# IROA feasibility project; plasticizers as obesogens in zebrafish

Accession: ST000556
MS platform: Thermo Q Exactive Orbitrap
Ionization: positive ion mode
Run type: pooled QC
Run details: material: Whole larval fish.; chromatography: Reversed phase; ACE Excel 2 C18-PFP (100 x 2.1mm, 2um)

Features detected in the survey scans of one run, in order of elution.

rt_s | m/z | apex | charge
62 | 128.019 | 3.0e5 | -
62 | 188.091 | 2.5e5 | 1
62 | 125.515 | 2.1e5 | -
62 | 144.149 | 1.9e5 | -
62 | 151.035 | 1.4e5 | 1
62 | 229.130 | 5.5e5 | 1
62 | 128.071 | 2.2e5 | 1
62 | 116.510 | 2.2e5 | -
63 | 157.011 | 2.9e5 | 1
63 | 83.022 | 1.4e5 | -
63 | 189.123 | 2.9e5 | 1
63 | 229.118 | 2.0e5 | 1
63 | 232.129 | 1.4e5 | -
63 | 179.022 | 5.5e5 | 1
63 | 220.049 | 2.4e5 | -
63 | 170.042 | 2.3e5 | -
63 | 125.018 | 2.1e5 | -
64 | 148.060 | 1.2e6 | 1
64 | 106.050 | 3.1e5 | -
64 | 130.050 | 2.0e5 | -
64 | 143.081 | 1.8e5 | -
64 | 97.033 | 1.7e5 | -
64 | 99.034 | 1.0e6 | -
64 | 176.984 | 9.7e5 | 1
64 | 131.534 | 2.4e5 | -
64 | 200.097 | 1.4e5 | 2
64 | 126.049 | 1.4e5 | -
64 | 178.053 | 4.6e5 | 1
64 | 134.561 | 3.2e5 | -
64 | 197.076 | 2.7e5 | -
64 | 97.050 | 2.6e5 | -
64 | 117.048 | 1.9e5 | -
64 | 175.071 | 1.4e5 | -
64 | 115.007 | 1.4e5 | -
64 | 221.043 | 1.4e5 | -
64 | 107.020 | 9.7e5 | -
64 | 105.540 | 7.1e5 | -
64 | 125.552 | 4.2e5 | -
64 | 113.964 | 3.8e5 | -
64 | 98.512 | 3.3e5 | -
